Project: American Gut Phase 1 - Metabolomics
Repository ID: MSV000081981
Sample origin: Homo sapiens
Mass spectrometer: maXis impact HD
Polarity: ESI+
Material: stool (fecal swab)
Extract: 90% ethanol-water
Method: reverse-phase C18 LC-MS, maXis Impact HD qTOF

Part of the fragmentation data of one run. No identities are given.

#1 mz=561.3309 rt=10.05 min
msms = [(90.090, 4), (175.142, 4), (206.091, 8), (278.127, 4), (281.300, 10), (282.283, 11), (310.307, 8), (399.244, 4), (418.992, 6), (515.001, 6), (515.318, 13), (516.321, 5), (541.401, 5), (559.384, 78), (559.504, 11), (559.536, 8), (559.572, 5), (561.324, 100)]

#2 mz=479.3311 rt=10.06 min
msms = [(89.059, 14), (98.983, 100), (116.998, 15), (124.937, 13), (173.136, 23), (199.173, 12), (219.133, 9), (247.014, 21), (255.280, 18), (267.168, 11), (300.813, 19), (329.138, 12), (359.225, 19), (421.846, 21), (464.389, 21), (476.402, 15), (477.257, 10), (477.422, 21)]

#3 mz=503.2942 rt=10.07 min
msms = [(116.070, 28), (146.983, 20), (190.896, 21), (258.912, 18), (293.206, 21), (308.308, 18), (335.179, 28), (365.192, 30), (388.753, 36), (411.263, 21), (437.202, 22), (457.282, 71), (458.284, 17), (500.373, 36), (501.242, 21), (501.330, 100), (501.389, 32)]

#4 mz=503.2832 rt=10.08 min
msms = [(107.970, 6), (174.133, 7), (199.168, 4), (222.069, 4), (307.271, 7), (345.326, 5), (375.278, 4), (399.245, 8), (419.013, 4), (421.216, 4), (445.240, 4), (457.277, 7), (500.340, 4), (500.409, 4), (500.450, 6), (501.344, 6), (501.390, 15), (503.284, 100)]

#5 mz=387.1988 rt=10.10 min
msms = [(121.099, 4), (153.026, 6), (341.144, 4), (341.199, 12), (349.818, 4), (385.264, 32), (385.346, 4), (387.197, 100)]

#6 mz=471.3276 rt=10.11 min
msms = [(84.081, 8), (119.049, 6), (208.136, 4), (229.218, 4), (230.249, 8), (246.158, 4), (283.183, 5), (468.262, 4), (468.350, 7), (469.407, 9), (469.704, 4), (471.330, 100)]

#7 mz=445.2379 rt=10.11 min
msms = [(125.127, 6), (133.087, 5), (149.134, 5), (231.141, 4), (255.230, 4), (341.193, 7), (341.227, 5), (342.203, 4), (353.222, 8), (354.248, 4), (399.242, 17), (400.247, 4), (428.364, 3), (442.314, 6), (443.296, 17), (443.342, 18), (443.436, 3), (445.239, 100)]

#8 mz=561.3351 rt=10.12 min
msms = [(81.070, 7), (109.102, 6), (124.041, 6), (125.064, 8), (137.134, 6), (279.223, 6), (281.302, 7), (282.278, 6), (299.161, 7), (310.307, 9), (406.149, 7), (515.317, 22), (548.548, 13), (558.506, 6), (559.375, 100), (559.430, 7), (559.466, 7), (559.519, 16)]

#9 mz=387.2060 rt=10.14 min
msms = [(169.979, 12), (177.099, 13), (191.179, 14), (221.140, 11), (233.225, 14), (237.139, 21), (241.106, 15), (247.165, 13), (339.347, 12), (341.189, 100), (372.177, 12), (383.809, 24), (385.261, 77), (385.296, 50), (385.384, 18)]

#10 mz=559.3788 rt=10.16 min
msms = [(87.044, 16), (124.084, 4), (125.090, 3), (178.122, 6), (204.128, 3), (214.995, 4), (226.955, 3), (331.191, 5), (415.228, 7), (445.237, 3), (515.200, 3), (515.320, 15), (541.428, 4), (542.573, 3), (556.373, 3), (557.383, 8), (557.504, 8), (559.384, 100)]

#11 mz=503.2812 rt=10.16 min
msms = [(101.075, 10), (116.066, 6), (154.126, 7), (185.132, 5), (198.087, 5), (211.085, 6), (289.086, 6), (339.168, 6), (399.231, 6), (457.225, 5), (457.271, 16), (485.357, 8), (485.424, 5), (500.362, 12), (501.289, 5), (501.368, 8), (501.408, 6), (503.281, 100)]

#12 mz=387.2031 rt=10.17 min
msms = [(95.089, 5), (134.095, 4), (149.131, 6), (151.140, 4), (171.062, 4), (173.989, 4), (249.252, 4), (284.153, 4), (287.275, 3), (315.289, 3), (316.302, 5), (327.247, 4), (341.195, 16), (346.989, 3), (385.256, 33), (385.287, 26), (385.400, 4), (387.199, 100)]

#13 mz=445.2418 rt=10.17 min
msms = [(139.077, 4), (217.122, 4), (241.083, 5), (283.162, 8), (295.131, 6), (295.189, 3), (341.192, 9), (353.222, 3), (355.218, 4), (399.175, 5), (399.239, 12), (400.247, 10), (428.120, 4), (428.210, 4), (443.296, 8), (443.333, 10), (445.241, 100)]

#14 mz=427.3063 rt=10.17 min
msms = [(133.089, 57), (251.126, 49), (271.101, 94), (303.231, 71), (345.129, 69), (374.272, 51), (424.458, 77), (425.167, 60), (425.268, 46), (425.368, 100), (425.472, 83)]

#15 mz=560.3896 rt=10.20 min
msms = [(87.037, 38), (124.088, 58), (134.094, 47), (140.059, 73), (146.115, 60), (263.166, 60), (282.277, 75), (308.979, 36), (330.842, 47), (403.200, 36), (411.272, 38), (498.472, 42), (515.315, 100), (516.296, 44), (557.423, 56), (558.055, 38), (558.411, 87), (558.771, 64)]

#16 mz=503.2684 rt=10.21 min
msms = [(87.045, 34), (133.089, 27), (168.075, 19), (278.212, 27), (314.992, 46), (335.191, 21), (357.259, 37), (369.125, 24), (400.236, 22), (409.095, 21), (417.246, 22), (425.320, 48), (457.269, 100), (458.282, 26), (495.825, 23), (500.455, 22), (501.342, 43), (501.381, 36)]

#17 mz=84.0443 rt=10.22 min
msms = [(83.063, 11), (84.045, 100)]

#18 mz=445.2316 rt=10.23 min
msms = [(125.134, 23), (141.053, 33), (170.220, 48), (219.141, 33), (235.211, 20), (341.207, 47), (344.222, 24), (353.231, 25), (366.902, 42), (399.196, 47), (400.245, 23), (401.235, 20), (424.986, 17), (425.407, 26), (436.406, 22), (442.393, 22), (443.331, 100), (443.451, 40)]

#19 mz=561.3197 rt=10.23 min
msms = [(183.064, 4), (201.097, 4), (266.281, 6), (282.278, 10), (284.294, 16), (306.277, 4), (310.315, 8), (399.236, 4), (409.295, 4), (427.265, 4), (435.158, 4), (474.275, 4), (515.316, 18), (516.325, 5), (548.538, 7), (559.383, 62), (559.521, 9), (561.326, 100)]

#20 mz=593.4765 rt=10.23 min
msms = [(87.044, 9), (111.079, 8), (115.963, 10), (254.044, 9), (283.275, 7), (292.303, 9), (309.326, 8), (312.297, 8), (333.162, 7), (445.340, 16), (487.429, 7), (573.416, 7), (576.531, 9), (577.552, 8), (589.366, 9), (590.553, 16), (591.357, 22), (593.468, 100)]

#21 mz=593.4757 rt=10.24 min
msms = [(97.100, 2), (270.279, 2), (280.296, 3), (310.184, 3), (310.319, 8), (311.325, 3), (329.331, 2), (354.254, 2), (365.046, 2), (387.942, 4), (473.414, 4), (533.383, 2), (574.561, 6), (574.751, 2), (576.592, 3), (591.383, 7), (591.557, 3), (593.472, 100)]

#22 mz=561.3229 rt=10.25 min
msms = [(81.068, 4), (131.035, 5), (151.989, 4), (165.132, 6), (233.175, 4), (283.281, 5), (312.113, 4), (349.066, 6), (414.082, 5), (457.285, 4), (470.093, 4), (515.302, 5), (515.342, 5), (548.550, 9), (559.387, 100), (559.514, 10), (561.328, 45)]

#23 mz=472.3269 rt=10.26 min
msms = [(76.041, 17), (257.215, 10), (404.479, 17), (429.181, 11), (431.197, 12), (469.402, 14), (470.435, 25), (472.332, 100)]

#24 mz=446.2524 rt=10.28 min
msms = [(111.116, 17), (121.101, 19), (227.176, 17), (359.015, 15), (399.238, 64), (402.958, 26), (441.738, 17), (443.321, 52), (443.440, 15), (444.104, 19), (446.246, 100)]

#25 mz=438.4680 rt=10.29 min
msms = [(87.041, 11), (95.086, 10), (98.984, 100), (116.996, 8), (131.084, 8), (177.158, 6), (199.114, 5), (201.170, 5), (233.170, 4), (268.151, 5), (271.289, 5), (330.980, 7), (423.030, 7), (436.294, 6)]

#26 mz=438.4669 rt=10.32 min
msms = [(98.984, 100), (116.989, 6), (232.132, 7), (243.208, 6), (267.169, 9), (298.356, 8), (423.276, 5), (436.388, 7)]

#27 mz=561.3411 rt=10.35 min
msms = [(89.058, 6), (139.157, 7), (161.138, 6), (165.093, 5), (165.163, 5), (167.185, 8), (209.043, 5), (236.098, 5), (239.176, 6), (282.287, 18), (300.290, 8), (493.063, 6), (515.320, 14), (537.362, 7), (559.121, 6), (559.239, 5), (559.382, 100), (559.511, 38)]

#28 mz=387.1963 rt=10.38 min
msms = [(106.053, 7), (251.156, 5), (283.147, 4), (296.334, 6), (303.209, 5), (323.958, 5), (341.195, 12), (350.966, 3), (371.224, 3), (385.249, 28), (387.198, 100)]

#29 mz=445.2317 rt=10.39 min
msms = [(118.048, 30), (155.044, 31), (258.107, 23), (387.176, 54), (387.255, 41), (399.238, 70), (400.229, 57), (403.202, 44), (407.065, 35), (442.412, 54), (442.446, 28), (443.285, 68), (443.330, 100), (443.510, 23)]

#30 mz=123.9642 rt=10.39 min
msms = [(83.061, 21), (123.965, 100)]

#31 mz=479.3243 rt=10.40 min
msms = [(98.986, 12), (124.938, 3), (268.163, 3), (301.142, 6), (311.140, 8), (312.140, 4), (333.188, 3), (342.029, 5), (414.326, 3), (425.382, 4), (433.277, 3), (443.236, 3), (463.436, 4), (476.835, 6), (477.283, 3), (477.409, 3), (479.327, 100)]

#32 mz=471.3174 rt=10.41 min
msms = [(160.005, 45), (190.904, 52), (304.090, 75), (380.070, 45), (387.150, 48), (467.693, 41), (468.327, 100), (468.367, 55), (468.545, 84), (469.181, 36), (469.322, 55), (469.345, 55), (469.397, 48)]

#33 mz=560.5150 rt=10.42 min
msms = [(87.044, 5), (95.097, 6), (99.078, 6), (123.114, 5), (128.082, 7), (154.946, 5), (171.137, 7), (171.999, 5), (317.197, 7), (350.099, 6), (415.235, 5), (457.268, 5), (458.264, 5), (473.273, 10), (515.327, 18), (545.964, 6), (557.394, 9), (560.521, 100)]

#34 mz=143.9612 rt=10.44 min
msms = [(117.979, 6), (121.939, 7), (121.966, 100), (125.052, 7), (131.960, 16), (141.982, 4)]

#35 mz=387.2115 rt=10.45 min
msms = [(140.975, 14), (191.157, 21), (206.868, 14), (267.268, 11), (283.142, 15), (314.199, 14), (341.192, 30), (342.199, 15), (351.205, 15), (382.854, 16), (385.255, 100), (385.373, 14)]

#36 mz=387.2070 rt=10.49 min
msms = [(125.061, 16), (225.044, 11), (317.111, 16), (339.221, 12), (341.207, 10), (369.186, 18), (385.255, 100), (385.302, 12), (385.342, 20)]

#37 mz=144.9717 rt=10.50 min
msms = [(121.966, 100), (131.961, 14), (132.973, 6)]

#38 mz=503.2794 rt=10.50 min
msms = [(85.083, 5), (173.114, 4), (198.088, 4), (341.207, 6), (399.231, 6), (437.185, 3), (457.276, 19), (500.358, 3), (500.499, 4), (500.963, 4), (501.327, 11), (503.283, 100)]
